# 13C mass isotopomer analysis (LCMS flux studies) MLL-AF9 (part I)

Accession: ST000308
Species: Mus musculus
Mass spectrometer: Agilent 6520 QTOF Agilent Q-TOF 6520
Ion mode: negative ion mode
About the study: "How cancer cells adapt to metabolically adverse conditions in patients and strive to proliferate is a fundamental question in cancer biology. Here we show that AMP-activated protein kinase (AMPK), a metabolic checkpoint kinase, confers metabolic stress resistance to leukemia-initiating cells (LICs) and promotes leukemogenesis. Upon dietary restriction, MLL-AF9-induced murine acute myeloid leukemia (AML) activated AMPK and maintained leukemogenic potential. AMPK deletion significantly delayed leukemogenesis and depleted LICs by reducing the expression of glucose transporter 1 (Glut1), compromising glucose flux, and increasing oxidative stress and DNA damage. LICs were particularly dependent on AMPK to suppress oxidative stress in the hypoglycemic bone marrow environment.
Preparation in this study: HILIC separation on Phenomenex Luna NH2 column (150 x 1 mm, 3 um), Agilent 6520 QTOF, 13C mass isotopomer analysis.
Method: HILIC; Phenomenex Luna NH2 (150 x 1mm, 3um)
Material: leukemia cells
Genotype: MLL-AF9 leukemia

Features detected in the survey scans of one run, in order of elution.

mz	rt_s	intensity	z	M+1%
472.249	1144	2.9e3	-	-
515.283	1144	2.8e3	-	-
358.154	1144	1.7e3	-	-
340.998	1144	1.3e3	-	-
315.113	1144	1.3e3	-	-
766.106	1145	2.6e3	1	40
110.899	1146	2.4e3	-	-
289.094	1146	1.4e3	-	-
388.130	1147	2.6e3	-	-
195.810	1147	1.7e3	-	-
372.133	1147	1.5e3	-	-
503.273	1148	2.9e3	-	-
333.107	1148	1.3e3	-	-
422.107	1148	1.3e3	-	-
782.038	1149	2.8e3	1	33
371.538	1149	2.2e3	2	39
423.094	1150	1.4e3	-	-
210.930	1151	2.1e3	-	-
460.224	1151	1.3e3	-	-
330.080	1153	1.7e3	-	-
160.841	1154	2.7e3	-	-
672.216	1154	1.6e3	-	-
531.283	1154	1.5e3	-	-
288.067	1156	1.5e3	-	-
196.902	1158	1.3e3	-	-
289.095	1160	1.3e3	-	-
274.053	1161	2.8e3	-	-
174.952	1161	2.4e3	-	-
261.056	1162	1.5e3	1	25
325.034	1163	2.3e3	-	-
426.021	1164	2.2e3	1	27
431.173	1164	1.3e3	-	-
325.031	1165	2.4e3	-	-
207.068	1165	2.1e3	-	-
248.043	1166	1.4e3	-	-
487.280	1167	4.0e3	-	-
488.271	1167	1.6e3	-	-
517.269	1167	1.5e3	-	-
460.229	1168	1.4e3	-	-
458.218	1169	1.4e3	-	-
174.989	1169	1.3e3	-	-
274.051	1171	2.6e3	-	-
210.933	1173	2.1e3	-	-
198.953	1174	2.3e3	-	-
308.078	1174	1.5e3	-	-
372.134	1174	1.2e3	-	-
317.096	1176	1.8e3	-	-
382.548	1176	1.4e3	-	-
288.065	1176	1.3e3	-	-
197.807	1177	2.2e3	-	-
527.273	1177	1.2e3	-	-
255.234	1178	2.3e3	-	-
173.957	1178	1.6e3	-	-
289.092	1178	1.2e3	-	-
128.034	1178	1.2e3	-	-
521.982	1179	3.5e3	1	33
501.265	1185	2.0e3	-	-
208.933	1186	4.7e3	-	-
311.912	1186	1.9e3	-	-
664.323	1187	1.3e3	-	-
174.951	1188	2.0e3	-	-
347.091	1188	1.7e3	1	23
288.069	1188	1.3e3	-	-
261.054	1188	1.3e3	-	-
434.891	1189	1.3e3	-	-
160.841	1190	2.6e3	-	-
255.232	1190	2.6e3	-	-
136.935	1191	2.7e3	-	-
196.902	1194	1.6e3	-	-
233.925	1196	1.3e3	-	-
311.911	1197	2.0e3	-	-
277.930	1197	1.3e3	-	-
260.918	1198	5.1e3	-	-
261.057	1198	1.5e3	-	-
444.237	1199	1.9e3	-	-
517.272	1199	1.4e3	-	-
501.264	1201	2.0e3	-	-
157.122	1202	2.3e3	-	-
234.923	1203	1.7e3	-	-
271.156	1204	1.8e3	-	-
672.225	1204	1.5e3	-	-
275.931	1204	1.3e3	-	-
336.897	1205	4.1e3	-	-
488.276	1205	1.6e3	-	-
277.933	1205	1.2e3	-	-
358.155	1206	1.3e3	-	-
527.276	1207	1.3e3	-	-
431.173	1207	1.2e3	-	-
174.954	1208	2.6e3	-	-
210.929	1209	2.5e3	-	-
160.839	1210	2.6e3	-	-
174.951	1210	2.4e3	-	-
115.076	1210	1.3e3	-	-
317.092	1212	1.4e3	-	-
192.958	1212	1.4e3	-	-
255.234	1213	2.2e3	-	-
499.281	1213	1.2e3	-	-
174.956	1214	2.2e3	-	-
197.808	1214	1.9e3	-	-
379.907	1216	2.0e3	-	-
288.067	1217	1.4e3	-	-
458.222	1217	1.4e3	-	-
275.934	1218	1.7e3	-	-
325.033	1219	1.9e3	-	-
207.067	1221	1.7e3	-	-
517.267	1221	1.4e3	-	-
330.081	1222	1.5e3	-	-
248.973	1223	4.6e3	-	-
261.057	1224	1.5e3	-	-
472.248	1226	1.8e3	-	-
234.921	1226	1.5e3	-	-
337.896	1227	1.3e3	-	-
207.070	1227	1.3e3	-	-
329.094	1229	1.7e3	-	-
488.276	1229	1.6e3	-	-
195.810	1229	1.5e3	-	-
175.041	1230	3.7e3	-	-
313.908	1230	2.6e3	-	-
277.932	1231	1.5e3	-	-
174.953	1232	2.0e3	-	-
486.245	1232	1.4e3	-	-
155.946	1232	1.3e3	-	-
255.234	1234	2.6e3	1	20
347.090	1234	1.5e3	-	-
261.059	1234	1.3e3	-	-
635.253	1235	1.6e3	-	-
423.095	1235	1.4e3	-	-
390.129	1235	1.2e3	-	-
486.248	1237	1.5e3	-	-
422.109	1238	1.3e3	-	-
308.076	1238	1.2e3	-	-
672.221	1239	1.7e3	-	-
277.929	1240	1.5e3	-	-
330.081	1241	1.3e3	-	-
317.097	1242	1.5e3	-	-
664.322	1242	1.4e3	-	-
489.279	1244	1.8e3	-	-
162.838	1246	2.8e3	-	-
489.272	1246	1.9e3	-	-
316.063	1249	1.2e3	-	-
234.922	1251	1.3e3	-	-
389.119	1252	1.5e3	-	-
325.029	1253	1.6e3	-	-
338.898	1254	1.2e3	-	-
501.261	1255	1.4e3	-	-
333.915	1256	1.5e3	-	-
529.290	1256	1.4e3	-	-
195.033	1256	1.4e3	-	-
248.972	1257	3.9e3	-	-
234.920	1257	1.5e3	-	-
286.911	1262	1.2e3	-	-
174.989	1263	1.2e3	-	-
233.924	1265	1.5e3	-	-
174.955	1266	2.5e3	-	-
325.032	1266	1.6e3	-	-
148.862	1267	1.7e3	-	-
422.108	1267	1.2e3	-	-
307.079	1268	1.7e3	-	-
444.238	1269	1.6e3	-	-
277.932	1269	1.2e3	-	-
115.076	1270	1.2e3	-	-
489.275	1276	1.5e3	-	-
444.236	1276	1.3e3	-	-
347.089	1277	1.4e3	-	-
175.042	1278	4.2e3	-	-
487.277	1279	2.6e3	-	-
144.869	1280	4.3e3	-	-
174.954	1280	2.3e3	-	-
529.287	1280	1.4e3	-	-
286.911	1282	1.7e3	-	-
331.099	1283	1.6e3	-	-
331.104	1284	1.5e3	-	-
313.910	1285	2.5e3	-	-
275.933	1286	2.0e3	-	-
210.934	1287	3.1e3	-	-
207.069	1287	1.9e3	-	-
277.931	1290	1.7e3	-	-
388.131	1290	1.6e3	-	-
381.905	1294	1.6e3	-	-
195.033	1294	1.4e3	-	-
635.248	1295	1.7e3	-	-
263.004	1297	1.3e3	-	-
275.935	1298	2.0e3	-	-
274.053	1298	1.7e3	-	-
207.067	1301	1.7e3	-	-
261.054	1302	1.4e3	-	-
331.095	1303	1.4e3	-	-
233.924	1305	1.8e3	-	-
274.051	1306	1.5e3	-	-
338.895	1309	1.4e3	-	-
195.810	1310	1.5e3	-	-
501.264	1310	1.3e3	-	-
197.808	1312	1.8e3	-	-
277.929	1312	1.3e3	-	-
196.901	1313	1.7e3	-	-
439.874	1314	1.8e3	-	-
134.896	1315	1.5e3	-	-
195.811	1316	1.5e3	-	-
195.031	1316	1.4e3	-	-
271.158	1316	1.3e3	-	-
433.896	1317	1.3e3	-	-
382.903	1318	1.2e3	-	-
157.123	1320	2.0e3	-	-
434.892	1321	2.3e3	-	-
288.912	1324	1.2e3	-	-
307.079	1325	1.7e3	-	-
234.923	1326	1.9e3	-	-
470.255	1328	1.6e3	-	-
441.871	1328	1.5e3	-	-
672.221	1332	1.8e3	-	-
261.920	1332	1.2e3	-	-
263.006	1333	1.2e3	-	-
173.957	1335	2.8e3	-	-
209.934	1335	1.2e3	-	-
196.903	1337	2.3e3	-	-
329.922	1339	4.2e3	-	-
318.888	1341	2.0e3	-	-
148.864	1343	1.8e3	-	-
441.870	1346	1.8e3	-	-
198.954	1347	2.9e3	-	-
618.228	1347	1.9e3	-	-
362.895	1347	1.8e3	-	-
484.879	1348	1.7e3	-	-
292.891	1348	1.5e3	-	-
192.958	1348	1.3e3	-	-
381.906	1349	2.3e3	-	-
436.890	1350	1.4e3	-	-
207.069	1352	2.0e3	-	-
234.921	1354	2.0e3	-	-
483.882	1355	1.3e3	-	-
331.918	1356	4.2e3	-	-
329.092	1356	1.5e3	-	-
119.035	1357	3.2e3	-	-
382.904	1357	1.3e3	-	-
207.067	1358	1.7e3	1	21
283.263	1358	1.5e3	1	27
197.805	1358	1.5e3	-	-
307.076	1358	1.3e3	-	-
435.891	1359	1.2e3	-	-
379.908	1360	3.1e3	-	-
544.845	1361	1.3e3	1	45
277.932	1362	1.7e3	-	-
288.911	1362	1.4e3	-	-
174.957	1364	2.7e3	-	-
292.888	1364	1.5e3	-	-
338.898	1365	1.6e3	-	-
618.233	1367	1.9e3	-	-
470.255	1368	1.3e3	-	-
197.809	1369	1.6e3	-	-
345.091	1369	1.3e3	-	-
483.884	1369	1.2e3	-	-
146.866	1370	4.4e3	-	-
313.908	1370	3.6e3	-	-
439.875	1370	2.5e3	-	-
234.924	1370	2.4e3	-	-
487.280	1370	1.7e3	-	-
283.265	1370	1.6e3	-	-
255.233	1371	2.2e3	-	-
275.935	1371	2.2e3	-	-
307.081	1371	1.2e3	-	-
315.905	1379	1.3e3	-	-
214.914	1382	2.7e3	-	-
503.276	1383	1.4e3	-	-
195.810	1384	1.6e3	-	-
440.872	1385	4.7e3	-	-
956.975	1385	1.6e3	-	-
307.077	1387	1.2e3	-	-
263.006	1390	1.2e3	-	-
275.933	1391	2.0e3	-	-
134.895	1393	1.6e3	-	-
441.872	1396	2.0e3	-	-
442.870	1401	1.5e3	-	-
128.035	1401	1.3e3	-	-
156.948	1403	1.3e3	-	-
311.911	1407	3.8e3	-	-
233.925	1410	2.4e3	-	-
470.255	1410	1.4e3	-	-
141.017	1410	1.2e3	-	-
288.908	1416	1.5e3	-	-
199.805	1420	1.3e3	-	-
672.221	1421	1.4e3	-	-
307.079	1423	1.3e3	-	-
156.945	1423	1.3e3	-	-
277.932	1424	1.6e3	-	-
335.902	1426	3.1e3	-	-
283.264	1427	1.8e3	-	-
192.958	1433	1.2e3	-	-
195.811	1434	1.5e3	-	-
278.930	1436	1.3e3	-	-
249.039	1438	1.2e3	-	-
275.936	1445	1.9e3	-	-
274.881	1445	1.3e3	-	-
249.038	1446	1.5e3	-	-
234.923	1450	2.5e3	-	-
503.275	1450	1.3e3	-	-
381.906	1456	1.4e3	-	-
338.896	1460	2.4e3	1	21
263.006	1460	1.8e3	-	-
248.975	1460	1.3e3	-	-
318.889	1465	1.8e3	-	-
255.235	1466	1.8e3	-	-
175.043	1471	5.1e3	-	-
288.910	1473	1.5e3	-	-
119.033	1474	1.6e3	-	-
207.070	1477	2.5e3	-	-
198.953	1479	1.9e3	-	-
134.895	1488	1.3e3	-	-
255.232	1490	2.1e3	1	18
307.080	1491	1.4e3	-	-
396.865	1493	2.6e3	-	-
379.908	1500	2.0e3	-	-
115.077	1508	1.3e3	-	-
196.904	1512	2.1e3	-	-
275.933	1516	1.6e3	-	-
263.009	1516	1.4e3	-	-
214.914	1521	2.8e3	-	-
288.910	1521	1.7e3	-	-
148.864	1526	1.4e3	-	-
263.007	1527	1.6e3	-	-
249.039	1531	1.6e3	-	-
174.956	1534	3.6e3	-	-
263.007	1543	1.8e3	-	-
337.898	1546	3.2e3	-	-
286.912	1547	3.2e3	-	-
335.903	1552	3.5e3	-	-
329.922	1555	2.9e3	-	-
195.811	1555	1.5e3	-	-
441.872	1558	1.5e3	-	-
329.094	1564	1.4e3	-	-
277.932	1565	1.6e3	-	-
318.885	1567	1.4e3	-	-
234.923	1568	2.6e3	-	-
288.910	1569	1.7e3	-	-
318.888	1570	1.7e3	-	-
422.106	1573	1.3e3	-	-
255.235	1574	1.5e3	-	-
263.003	1575	1.7e3	-	-
422.111	1575	1.5e3	-	-
209.935	1575	1.4e3	-	-
234.924	1576	3.1e3	-	-
329.091	1576	1.2e3	-	-
173.958	1577	3.7e3	-	-
174.956	1577	3.2e3	-	-
263.008	1577	1.7e3	-	-
423.095	1577	1.4e3	-	-
210.932	1578	4.5e3	1	10
155.947	1578	2.2e3	-	-
274.880	1578	1.3e3	-	-
489.272	1578	1.3e3	-	-
325.024	1578	1.3e3	-	-
286.911	1579	3.6e3	-	-
233.925	1580	2.8e3	-	-
311.908	1580	2.4e3	-	-
207.069	1581	2.4e3	-	-
310.903	1582	1.8e3	-	-
283.261	1582	1.4e3	-	-
528.267	1582	1.2e3	-	-
274.052	1582	1.2e3	-	-
310.899	1583	1.3e3	-	-
197.808	1584	2.1e3	-	-
437.108	1584	1.6e3	-	-
199.805	1585	1.4e3	-	-
331.096	1585	1.2e3	-	-
456.120	1585	1.2e3	-	-
292.891	1586	3.9e3	-	-
634.257	1586	2.1e3	-	-
156.945	1586	1.9e3	-	-
545.280	1586	1.4e3	-	-
708.356	1586	1.4e3	-	-
162.839	1587	2.8e3	-	-
957.970	1587	2.5e3	-	-
666.312	1587	2.3e3	-	-
646.318	1587	1.6e3	-	-
534.214	1587	1.4e3	-	-
528.277	1587	1.2e3	-	-
331.104	1587	1.2e3	-	-
247.041	1588	3.9e3	1	21
160.842	1588	3.0e3	-	-
709.347	1588	2.5e3	-	-
591.233	1588	1.6e3	-	-
840.382	1588	1.5e3	-	-
345.091	1588	1.5e3	-	-
735.356	1588	1.4e3	-	-
639.282	1588	1.3e3	-	-
707.353	1589	3.1e3	-	-
680.317	1589	2.7e3	-	-
717.349	1589	1.4e3	-	-
268.153	1590	2.4e3	-	-
678.311	1590	2.3e3	-	-
703.337	1590	2.3e3	1	59
681.329	1590	2.1e3	-	-
721.339	1590	2.1e3	1	56
682.325	1590	1.9e3	-	-
621.286	1590	1.8e3	-	-
648.298	1590	1.7e3	-	-
706.346	1590	1.7e3	-	-
683.328	1590	1.6e3	-	-
696.318	1590	1.5e3	-	-
856.407	1590	1.4e3	-	-
812.389	1590	1.2e3	-	-
